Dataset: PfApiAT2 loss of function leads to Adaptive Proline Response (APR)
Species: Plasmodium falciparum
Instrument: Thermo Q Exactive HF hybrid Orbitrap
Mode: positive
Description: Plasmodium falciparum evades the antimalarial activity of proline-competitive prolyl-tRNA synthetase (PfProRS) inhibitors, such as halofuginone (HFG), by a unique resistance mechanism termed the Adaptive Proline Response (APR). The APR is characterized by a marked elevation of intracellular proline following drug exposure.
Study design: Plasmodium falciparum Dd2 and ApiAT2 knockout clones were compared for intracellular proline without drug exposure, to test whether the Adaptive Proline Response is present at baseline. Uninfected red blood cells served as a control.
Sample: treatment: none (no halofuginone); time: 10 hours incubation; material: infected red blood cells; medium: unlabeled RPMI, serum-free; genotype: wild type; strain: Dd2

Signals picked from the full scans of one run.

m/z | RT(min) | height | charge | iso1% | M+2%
670.148 | 3.21 | 2.9e5 | - | - | -
74.096 | 3.23 | 5.0e5 | 1 | 9 | -
687.170 | 3.23 | 2.5e5 | 1 | 44 | -
675.136 | 3.23 | 4.2e5 | - | - | -
616.228 | 3.23 | 4.1e5 | - | - | -
74.463 | 3.24 | 4.8e5 | - | - | -
616.217 | 3.25 | 2.9e5 | - | - | -
108.081 | 3.25 | 1.1e6 | - | - | -
74.463 | 3.25 | 3.8e5 | - | - | -
163.133 | 3.27 | 1.3e6 | - | - | -
108.081 | 3.28 | 1.0e6 | - | - | -
686.113 | 3.28 | 3.7e5 | - | - | -
688.110 | 3.28 | 2.3e5 | - | - | -
113.035 | 3.29 | 6.0e5 | - | - | -
674.133 | 3.30 | 8.9e5 | - | - | -
74.352 | 3.30 | 8.9e5 | - | - | -
355.063 | 3.30 | 6.0e5 | - | - | -
703.139 | 3.30 | 5.5e5 | - | - | -
186.230 | 3.30 | 2.3e5 | - | - | -
705.136 | 3.30 | 3.7e5 | 1 | 33 | -
667.139 | 3.31 | 1.1e6 | - | - | -
192.051 | 3.31 | 4.4e5 | - | - | -
74.351 | 3.32 | 2.3e5 | - | - | -
650.135 | 3.33 | 8.1e5 | - | - | -
74.352 | 3.33 | 6.3e5 | - | - | -
631.161 | 3.33 | 3.4e5 | - | - | -
669.134 | 3.33 | 2.3e5 | - | - | -
125.090 | 3.34 | 3.7e5 | - | - | -
220.118 | 3.34 | 3.5e5 | - | - | -
186.213 | 3.34 | 2.7e5 | - | - | -
130.159 | 3.35 | 9.0e5 | - | - | -
108.081 | 3.36 | 1.3e6 | - | - | -
113.035 | 3.37 | 8.9e5 | 1 | 7 | -
666.130 | 3.38 | 4.3e5 | - | - | -
186.230 | 3.38 | 2.7e5 | - | - | -
130.159 | 3.39 | 1.0e6 | - | - | -
347.123 | 3.39 | 9.5e5 | - | - | -
118.065 | 3.39 | 6.0e5 | - | - | -
186.213 | 3.39 | 3.2e5 | - | - | -
130.159 | 3.42 | 9.8e5 | - | - | -
186.213 | 3.43 | 3.5e5 | - | - | -
108.081 | 3.43 | 1.6e6 | - | - | -
212.164 | 3.43 | 5.1e5 | - | - | -
186.230 | 3.44 | 2.9e5 | - | - | -
186.215 | 3.45 | 3.5e5 | - | - | -
114.092 | 3.46 | 1.2e6 | - | - | -
108.081 | 3.47 | 1.5e6 | - | - | -
130.159 | 3.47 | 1.1e6 | - | - | -
74.096 | 3.47 | 8.5e5 | - | - | -
170.081 | 3.47 | 3.1e5 | - | - | -
152.070 | 3.47 | 2.8e5 | - | - | -
118.065 | 3.47 | 6.1e5 | - | - | -
108.081 | 3.49 | 1.6e6 | - | - | -
123.081 | 3.49 | 3.5e5 | - | - | -
130.159 | 3.50 | 1.1e6 | - | - | -
80.948 | 3.52 | 2.4e5 | - | - | -
108.081 | 3.53 | 1.7e6 | - | - | -
686.176 | 3.53 | 3.9e5 | - | - | -
144.065 | 3.53 | 3.7e5 | - | - | -
208.064 | 3.53 | 7.1e5 | - | - | -
687.171 | 3.53 | 3.4e5 | - | - | -
186.230 | 3.54 | 3.6e5 | - | - | -
130.159 | 3.55 | 1.1e6 | - | - | -
186.213 | 3.55 | 3.9e5 | - | - | -
74.096 | 3.56 | 7.9e5 | - | - | -
80.049 | 3.56 | 6.1e5 | - | - | -
685.173 | 3.57 | 9.2e5 | - | - | -
669.150 | 3.57 | 2.5e5 | - | - | -
114.092 | 3.57 | 1.9e6 | - | - | -
130.159 | 3.59 | 1.3e6 | - | - | -
108.081 | 3.60 | 1.8e6 | - | - | -
632.170 | 3.60 | 2.1e6 | 1 | 39 | 10
250.987 | 3.60 | 1.9e6 | - | - | -
163.133 | 3.60 | 1.2e6 | - | - | -
186.213 | 3.60 | 4.0e5 | - | - | -
123.081 | 3.60 | 3.6e5 | - | - | -
186.230 | 3.60 | 3.5e5 | - | - | -
169.086 | 3.60 | 2.5e5 | - | - | -
74.096 | 3.61 | 8.0e5 | - | - | -
576.410 | 3.61 | 3.5e5 | 1 | 34 | -
338.341 | 3.62 | 2.8e5 | 1 | 23 | -
265.003 | 3.64 | 7.0e5 | - | - | -
186.214 | 3.64 | 4.6e5 | - | - | -
123.081 | 3.64 | 3.5e5 | - | - | -
274.176 | 3.65 | 3.5e5 | - | - | -
81.053 | 3.67 | 5.7e5 | - | - | -
186.230 | 3.67 | 4.1e5 | - | - | -
74.096 | 3.68 | 9.2e5 | - | - | -
187.218 | 3.68 | 2.1e5 | - | - | -
108.081 | 3.68 | 1.9e6 | - | - | -
186.213 | 3.68 | 4.9e5 | - | - | -
108.081 | 3.70 | 1.8e6 | - | - | -
74.096 | 3.72 | 7.8e5 | - | - | -
187.218 | 3.72 | 2.7e5 | - | - | -
187.218 | 3.74 | 2.4e5 | - | - | -
108.081 | 3.74 | 2.1e6 | - | - | -
123.056 | 3.74 | 1.2e6 | - | - | -
74.096 | 3.74 | 8.4e5 | - | - | -
81.053 | 3.76 | 6.5e5 | - | - | -
186.230 | 3.76 | 4.5e5 | - | - | -
187.218 | 3.77 | 2.7e5 | - | - | -
731.179 | 3.79 | 1.8e6 | 1 | 42 | 37
124.039 | 3.79 | 5.6e5 | 1 | 8 | -
100.076 | 3.79 | 4.5e5 | - | - | -
186.214 | 3.79 | 6.4e5 | - | - | -
170.081 | 3.79 | 5.6e5 | - | - | -
187.218 | 3.79 | 3.2e5 | - | - | -
80.948 | 3.79 | 3.1e5 | - | - | -
74.096 | 3.80 | 9.5e5 | - | - | -
186.214 | 3.80 | 6.1e5 | - | - | -
714.152 | 3.80 | 4.3e5 | 1 | 48 | 36
734.179 | 3.84 | 2.4e5 | - | - | -
187.218 | 3.85 | 2.8e5 | - | - | -
74.096 | 3.85 | 7.6e5 | - | - | -
125.090 | 3.85 | 3.2e5 | - | - | -
347.123 | 3.88 | 3.5e5 | - | - | -
186.233 | 3.88 | 2.6e5 | - | - | -
556.441 | 3.89 | 2.7e5 | 1 | 32 | -
166.097 | 3.89 | 2.4e5 | - | - | -
223.988 | 3.89 | 2.2e5 | - | - | -
80.948 | 3.89 | 3.5e5 | - | - | -
214.100 | 3.89 | 2.2e5 | - | - | -
74.096 | 3.90 | 8.0e5 | - | - | -
194.067 | 3.90 | 4.7e5 | - | - | -
131.162 | 3.91 | 2.9e5 | - | - | -
74.096 | 3.94 | 8.1e5 | - | - | -
89.060 | 3.94 | 3.2e5 | - | - | -
187.218 | 3.95 | 3.2e5 | 1 | 11 | -
108.081 | 3.96 | 2.3e6 | - | - | -
80.049 | 3.96 | 8.1e5 | - | - | -
214.100 | 3.96 | 2.1e5 | - | - | -
151.096 | 3.96 | 1.7e6 | - | - | -
83.060 | 3.96 | 2.2e5 | - | - | -
186.230 | 3.98 | 7.0e5 | - | - | -
187.218 | 3.98 | 3.5e5 | - | - | -
699.164 | 3.99 | 3.8e5 | - | - | -
108.081 | 3.99 | 2.4e6 | - | - | -
700.172 | 3.99 | 7.5e5 | 1 | 40 | -
717.200 | 4.00 | 2.4e6 | 1 | 41 | 34
173.078 | 4.00 | 2.4e5 | - | - | -
620.435 | 4.00 | 3.4e5 | - | - | -
662.201 | 4.01 | 4.7e5 | 1 | 38 | -
107.070 | 4.01 | 2.6e5 | - | - | -
186.213 | 4.01 | 7.2e5 | - | - | -
720.200 | 4.02 | 4.1e5 | - | - | -
618.181 | 4.02 | 3.5e5 | - | - | -
614.180 | 4.02 | 2.7e5 | - | - | -
702.170 | 4.02 | 2.7e5 | 1 | 44 | -
73.798 | 4.02 | 2.7e5 | - | - | -
74.096 | 4.04 | 9.2e5 | 1 | 9 | -
671.154 | 4.04 | 2.6e5 | 1 | 46 | -
121.040 | 4.06 | 2.1e6 | - | - | -
206.138 | 4.06 | 4.6e5 | - | - | -
214.079 | 4.06 | 2.5e5 | - | - | -
186.213 | 4.07 | 8.3e5 | - | - | -
618.155 | 4.07 | 1.4e6 | 1 | 37 | 10
187.218 | 4.07 | 4.2e5 | - | - | -
118.065 | 4.08 | 6.9e5 | - | - | -
654.131 | 4.09 | 7.5e5 | 1 | 43 | 41
214.100 | 4.10 | 2.3e5 | - | - | -
664.161 | 4.11 | 2.4e5 | - | - | -
122.043 | 4.11 | 2.3e5 | - | - | -
186.230 | 4.12 | 7.8e5 | - | - | -
74.096 | 4.12 | 9.0e5 | - | - | -
186.230 | 4.14 | 8.5e5 | - | - | -
340.046 | 4.14 | 4.7e5 | - | - | -
140.053 | 4.15 | 2.9e5 | - | - | -
187.218 | 4.16 | 4.3e5 | - | - | -
214.080 | 4.16 | 2.9e5 | - | - | -
186.213 | 4.17 | 9.7e5 | - | - | -
214.180 | 4.17 | 2.2e5 | - | - | -
186.213 | 4.19 | 9.1e5 | - | - | -
186.229 | 4.19 | 8.1e5 | - | - | -
336.052 | 4.19 | 3.1e5 | - | - | -
74.096 | 4.22 | 8.5e5 | - | - | -
74.096 | 4.24 | 9.3e5 | 1 | 6 | -
686.157 | 4.25 | 3.8e5 | 1 | 23 | -
186.213 | 4.26 | 9.7e5 | - | - | -
703.184 | 4.26 | 9.4e5 | 1 | 34 | 38
651.144 | 4.26 | 5.8e5 | - | - | -
187.218 | 4.26 | 4.9e5 | - | - | -
685.148 | 4.26 | 2.9e5 | - | - | -
648.164 | 4.27 | 2.4e5 | - | - | -
186.230 | 4.27 | 9.8e5 | - | - | -
214.100 | 4.28 | 2.3e5 | - | - | -
74.096 | 4.29 | 9.9e5 | - | - | -
664.462 | 4.30 | 3.3e5 | - | - | -
89.060 | 4.30 | 3.0e5 | - | - | -
133.086 | 4.30 | 2.8e5 | - | - | -
196.126 | 4.30 | 3.7e5 | - | - | -
217.104 | 4.32 | 5.0e5 | - | - | -
315.095 | 4.32 | 3.1e5 | - | - | -
614.180 | 4.32 | 3.9e5 | - | - | -
669.179 | 4.32 | 1.4e6 | 1 | 46 | 36
652.151 | 4.32 | 6.6e5 | - | - | -
186.214 | 4.33 | 1.2e6 | - | - | -
618.181 | 4.33 | 5.4e5 | 1 | 18 | -
83.576 | 4.33 | 3.5e5 | - | - | -
298.096 | 4.34 | 1.5e6 | - | - | -
136.062 | 4.34 | 2.2e5 | - | - | -
